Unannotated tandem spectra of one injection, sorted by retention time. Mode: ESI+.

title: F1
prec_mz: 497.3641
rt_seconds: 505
mz: [497.360,494.565,495.567,495.310,226.953,439.320,495.375,427.287,459.364,105.074,455.332,131.089,433.346,435.289,495.254,125.062,259.189,193.195,457.325,238.103,363.927,366.151]
relInt: [100.0,53.8,37.9,8.0,4.2,3.5,3.0,2.9,2.8,2.6,2.4,1.9,1.8,1.8,1.8,1.7,1.7,1.6,1.6,1.6,1.6,1.6]

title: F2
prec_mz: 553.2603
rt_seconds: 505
mz: [553.255,551.358,535.394,550.383,518.371,194.083,250.162,373.274,234.196,487.155,303.161,352.236,420.191,507.377,188.115,205.156,218.082,440.323,446.785,149.128,163.990,282.312]
relInt: [100.0,23.4,21.0,15.6,14.3,12.3,12.3,12.3,12.1,12.1,11.3,10.8,10.8,10.6,10.4,10.4,10.2,10.2,10.2,10.0,10.0,9.7]

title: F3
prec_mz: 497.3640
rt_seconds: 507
mz: [497.360,494.565,495.567,495.305,226.951,494.351,494.324,455.319,495.246,494.383,230.158,131.091,374.979,285.224,468.229,495.791,348.098,445.309,167.077,421.300,463.269,294.158]
relInt: [100.0,26.1,19.3,5.5,3.1,2.3,1.4,1.4,1.4,1.3,1.2,1.1,1.1,1.1,1.1,1.1,1.0,1.0,1.0,1.0,1.0,1.0]

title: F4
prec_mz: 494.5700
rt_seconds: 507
mz: [494.564,451.320,453.306,479.351,288.921,246.193,245.167,291.101,241.037,474.310,218.052,242.284,283.205,435.359,312.854,435.322,452.326,158.021,270.317,403.378,460.399,265.191]
relInt: [100.0,12.0,7.0,6.4,5.8,5.7,5.6,5.3,5.0,5.0,4.8,4.6,4.5,4.5,4.3,4.3,4.3,4.2,4.2,4.0,4.0,3.9]

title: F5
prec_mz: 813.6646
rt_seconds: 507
mz: [497.358,498.361,499.363,339.285,811.495,809.463,184.073,397.299,351.281,455.283,201.165,362.902,356.194,338.960,179.067,158.963,227.953,421.297,413.301,725.913,314.845,417.295]
relInt: [100.0,47.2,21.9,18.7,12.7,11.5,11.0,10.4,10.3,9.7,8.3,8.3,8.1,8.0,7.8,7.5,7.5,7.5,7.1,7.1,6.8,6.5]

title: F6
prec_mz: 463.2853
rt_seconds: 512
mz: [463.289,170.092,329.145,393.208,197.139,175.009,241.272,155.064,235.097,214.258,247.209,447.302,246.184,416.317,420.835,461.316,114.948,282.713,423.329,242.284,243.099,417.763]
relInt: [100.0,41.9,36.5,35.8,35.1,33.8,33.1,32.4,32.4,31.8,31.8,31.8,29.7,29.7,29.1,29.1,28.4,28.4,28.4,27.7,27.7,27.7]

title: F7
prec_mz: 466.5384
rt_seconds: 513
mz: [466.535,463.301,463.272,452.362,423.238,448.319,161.055,339.257,425.383,464.272,451.323,463.769,215.147,428.890,463.289,410.350,463.331,277.140,235.091,295.203,401.311,213.173]
relInt: [100.0,11.3,10.8,10.2,9.5,6.9,6.8,6.5,6.5,6.5,6.4,6.2,6.0,5.9,5.9,5.8,5.8,5.6,5.3,5.3,5.3,5.2]

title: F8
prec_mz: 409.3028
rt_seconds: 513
mz: [339.286,409.303,340.289,227.143,361.268,407.327,269.194,268.177,406.298,407.364,299.244,221.133,269.887,215.112,381.333,321.212,335.252,154.967,189.131,254.158,350.192,175.109]
relInt: [100.0,46.8,22.9,12.3,11.3,10.8,10.4,9.2,9.1,8.8,8.4,8.3,8.3,8.1,8.1,8.0,7.8,7.6,7.6,7.6,7.6,7.5]

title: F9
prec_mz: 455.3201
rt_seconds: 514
mz: [455.314,416.217,281.119,197.136,417.230,298.177,403.214,199.155,453.287,299.141,453.350,415.265,377.310,389.178,413.180,102.049,144.992,265.142,250.061,296.901,407.269,411.289]
relInt: [100.0,14.2,14.0,11.1,10.8,8.8,8.8,7.5,7.2,7.0,6.9,6.7,6.6,6.6,6.6,6.4,6.4,6.4,6.3,6.3,6.3,6.3]

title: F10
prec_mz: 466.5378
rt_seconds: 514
mz: [466.535,415.245,230.153,423.233,463.277,429.302,357.731,393.335,426.220,464.306,199.147,336.353,135.116,99.080,464.342,396.217,299.254,236.102,257.883,424.246,133.952,181.120]
relInt: [100.0,5.6,5.5,5.3,5.2,5.2,5.1,5.1,4.9,4.8,4.7,4.6,4.5,4.4,4.3,4.2,4.0,4.0,4.0,4.0,3.9,3.9]

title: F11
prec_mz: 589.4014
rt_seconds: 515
mz: [589.395,339.294,571.386,587.372,543.381,269.103,365.339,358.401,274.153,564.792,546.970,414.397,261.178,327.298,336.265,432.262,344.174,430.320,343.159,551.339,292.164,360.252]
relInt: [100.0,6.6,6.1,5.2,4.9,4.6,4.1,4.1,4.0,4.0,3.9,3.8,3.7,3.7,3.6,3.6,3.4,3.4,3.3,3.3,3.1,3.1]

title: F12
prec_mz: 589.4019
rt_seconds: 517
mz: [589.395,587.408,587.395,357.163,339.294,543.377,349.328,553.692,433.295,100.974,139.111,263.069,555.998,271.167,586.364,339.183,363.171,432.300,135.000,273.116,276.160,525.235]
relInt: [100.0,13.4,10.8,6.2,5.9,5.6,5.2,5.2,4.9,4.9,4.8,4.8,4.6,4.5,4.5,4.4,4.4,4.4,4.3,4.3,4.3,4.3]

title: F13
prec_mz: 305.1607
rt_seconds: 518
mz: [305.159,303.147,185.117,166.124,221.876,253.163,261.149,272.154,148.116,280.875,275.146,139.017,157.107,201.126,285.278,303.236,273.080,211.126,231.178,303.122,276.994]
relInt: [100.0,11.4,9.1,8.4,7.1,7.1,7.1,6.9,6.8,6.1,5.9,5.6,5.6,5.6,5.6,5.6,5.5,5.3,5.3,5.3,5.2]

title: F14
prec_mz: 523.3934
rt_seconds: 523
mz: [523.389,246.185,272.204,274.221,483.339,521.275,481.324,275.222,123.080,265.100,456.370,70.096,133.072,475.348,127.077,189.057,392.408,441.291,287.152,304.183,468.345,317.145]
relInt: [100.0,45.6,39.6,15.5,14.5,12.3,11.8,11.7,10.0,10.0,9.2,8.9,8.6,8.6,8.4,8.4,8.4,8.4,7.9,7.9,7.7,7.6]

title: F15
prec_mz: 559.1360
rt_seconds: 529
mz: [559.132,225.065,171.074,153.066,298.216,358.266,481.370,344.134,173.999,371.247,425.173,495.339,556.375,211.031,189.125,239.184,501.394,159.114,513.305,379.140,498.253,557.388]
relInt: [100.0,20.0,13.3,11.9,11.5,11.2,11.0,10.8,10.6,10.6,10.6,10.6,10.6,10.3,10.1,10.1,10.1,9.9,9.9,9.7,9.7,9.2]

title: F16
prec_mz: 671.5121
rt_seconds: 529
mz: [671.505,402.318,669.418,93.074,213.071,668.394,351.183,468.913,467.273,402.204,497.316,122.073,549.403,419.228,432.102,668.508,337.196,284.264,401.937,625.141,144.148,423.374]
relInt: [100.0,9.4,9.3,9.0,8.1,8.1,8.0,7.8,7.6,7.1,7.1,7.0,7.0,6.7,6.6,6.6,6.4,6.3,6.3,6.3,6.1,6.1]

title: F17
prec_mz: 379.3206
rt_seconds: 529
mz: [379.318,361.311,363.303,377.320,364.308,213.164,135.116,117.069,356.302,123.115,202.163,227.213,181.166,201.165,221.154,151.098,253.188,148.124,322.211,295.200,337.153,156.132]
relInt: [100.0,13.2,12.5,11.3,10.7,9.4,7.5,6.9,6.7,6.5,6.2,6.2,6.1,6.1,6.0,5.8,5.8,5.6,5.6,5.5,5.5,5.4]

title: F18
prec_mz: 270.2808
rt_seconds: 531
mz: [270.278,213.045,175.148,165.072,170.997,185.007,245.058,145.025,182.107,147.118,254.079,107.087,123.122,160.122,238.146,115.970,151.093,121.099,142.049,241.081,141.002,176.970]
relInt: [100.0,11.6,10.5,9.8,9.8,9.6,9.6,9.4,9.3,9.1,9.1,8.9,8.9,8.6,8.6,8.4,8.4,8.2,8.2,8.0,7.8,7.8]

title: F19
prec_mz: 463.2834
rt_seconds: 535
mz: [463.287,393.211,91.063,242.287,421.307,218.189,220.217,292.012,461.335,173.103,214.248,391.352,461.258,243.941,285.295,166.086,205.036,444.201,461.188,136.082,397.779,193.059]
relInt: [100.0,30.0,25.9,24.8,23.4,22.8,20.3,20.0,19.0,18.6,18.6,17.9,17.6,16.9,16.2,15.5,15.5,15.5,15.5,15.2,15.2,14.5]

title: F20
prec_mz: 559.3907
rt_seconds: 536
mz: [559.385,310.735,472.310,485.241,226.948,286.230,557.407,557.882,140.073,199.141,542.386,329.863,354.910,288.929,514.285,165.164,246.152,513.820,540.244,493.326,557.247,344.226]
relInt: [100.0,9.6,8.8,8.8,8.5,8.0,7.8,7.8,7.7,7.2,7.2,7.0,7.0,6.9,6.9,6.7,6.7,6.7,6.7,6.5,6.5,6.4]

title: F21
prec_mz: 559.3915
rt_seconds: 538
mz: [559.385,541.385,325.226,515.318,538.437,542.374,289.928,177.113,364.218,557.391,419.831,557.453,437.254,382.230,245.223,218.158,219.137,416.304,456.340,153.931,216.919,264.993]
relInt: [100.0,7.6,5.7,5.2,4.4,4.3,4.2,4.1,4.1,4.0,3.9,3.9,3.8,3.7,3.6,3.5,3.5,3.5,3.5,3.5,3.4,3.4]

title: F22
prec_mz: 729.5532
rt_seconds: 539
mz: [729.548,727.461,398.237,395.310,263.124,396.313,525.336,421.268,233.170,725.553,107.087,91.054,317.900,556.374,259.172,353.303,389.276,436.294,288.923,464.323,472.137,287.146]
relInt: [100.0,25.1,9.1,7.3,6.3,6.0,5.8,5.7,5.6,5.6,5.4,5.3,5.3,5.2,5.0,5.0,5.0,5.0,4.9,4.9,4.9,4.8]

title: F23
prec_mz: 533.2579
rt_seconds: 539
mz: [533.255,500.217,493.325,515.246,516.247,519.389,505.381,505.261,471.253,494.330,286.218,272.210,487.238,488.169,477.246,508.256,491.238,223.078,166.987,241.999,246.191,284.203]
relInt: [100.0,24.0,22.3,18.8,15.7,15.2,13.8,12.9,12.5,10.0,9.5,9.4,9.1,9.1,8.9,8.9,8.7,8.4,8.3,8.3,8.1,8.1]

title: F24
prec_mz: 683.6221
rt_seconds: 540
mz: [353.303,354.306,681.402,355.314,681.467,376.807,357.298,201.154,373.224,357.193,300.212,521.462,368.232,485.272,90.978,165.103,223.087,287.203,543.449,198.120,220.932,352.246]
relInt: [100.0,28.3,8.6,5.9,4.8,4.2,4.0,3.8,3.8,3.6,3.5,3.4,3.2,3.2,3.1,3.1,3.1,3.0,3.0,3.0,3.0,3.0]

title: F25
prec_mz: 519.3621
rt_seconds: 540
mz: [519.356,381.213,420.331,315.194,287.209,377.815,463.359,481.330,234.115,355.799,147.082,282.170,316.981,350.888,421.289,421.344,279.125,517.371,255.104,476.209,319.231,415.260]
relInt: [100.0,13.1,10.8,9.9,9.7,9.1,8.9,6.9,6.5,6.4,6.0,6.0,6.0,6.0,6.0,6.0,5.8,5.7,5.5,5.5,5.4,5.4]

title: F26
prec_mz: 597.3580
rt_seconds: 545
mz: [597.350,293.137,373.100,595.383,294.136,486.233,523.605,425.739,335.172,363.311,249.212,390.054,157.100,522.590,209.076,296.157,590.351,485.294,311.065,374.102,227.085,108.088]
relInt: [100.0,47.7,30.8,27.3,15.8,11.0,9.4,9.2,8.7,8.7,8.6,8.1,7.9,7.7,7.6,7.6,7.6,7.4,7.2,7.1,6.9,6.7]

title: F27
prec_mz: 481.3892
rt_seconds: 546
mz: [481.387,379.282,463.375,464.377,309.232,441.315,479.361,459.339,338.284,380.285,478.393,417.373,290.786,337.276,479.306,111.117,353.263,98.031,354.251,381.292,466.409,478.329]
relInt: [100.0,13.8,9.8,8.2,5.0,4.9,4.7,4.2,4.1,4.1,4.0,3.5,3.4,3.3,3.3,3.1,3.1,3.1,3.0,3.0,3.0,3.0]

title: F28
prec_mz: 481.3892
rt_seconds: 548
mz: [481.386,379.282,337.272,437.301,443.262,419.292,338.280,479.327,479.358,439.322,441.299,367.280,380.284,463.374,151.077,479.804,169.079,321.219,441.798,274.246,392.861,441.336]
relInt: [100.0,13.9,8.5,7.8,6.8,6.1,6.0,5.9,5.9,5.8,5.6,5.5,4.3,4.3,4.2,4.2,4.1,4.1,4.0,3.8,3.8,3.8]

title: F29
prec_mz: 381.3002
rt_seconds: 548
mz: [381.297,295.217,215.147,379.357,344.308,258.721,109.100,127.113,248.114,321.308,349.280,158.104,378.343,189.128,243.935,319.221,343.422,366.334,173.132,199.147,365.314,321.683]
relInt: [100.0,7.6,7.4,7.4,7.1,7.0,6.8,6.7,6.7,6.4,5.7,5.6,5.4,5.2,5.2,5.1,5.1,5.1,4.9,4.7,4.6,4.5]

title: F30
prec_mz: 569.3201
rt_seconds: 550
mz: [362.925,226.951,535.379,430.905,525.299,293.885,537.403,244.164,265.966,484.356,211.005,228.216,227.952,252.995,494.573,158.961,215.050,315.283,312.301,430.936,488.305,240.093]
relInt: [100.0,96.1,87.0,77.9,72.7,64.9,64.9,63.6,63.6,63.6,62.3,61.0,59.7,59.7,59.7,58.4,58.4,58.4,57.1,57.1,54.5,53.2]

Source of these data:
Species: Cyanobacteria
Mass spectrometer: maXis
Preparation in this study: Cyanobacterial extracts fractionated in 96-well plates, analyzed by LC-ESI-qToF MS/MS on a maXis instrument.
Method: LC-ESI-qToF MS/MS, maXis
Dataset: Cyanobacteria
Accession: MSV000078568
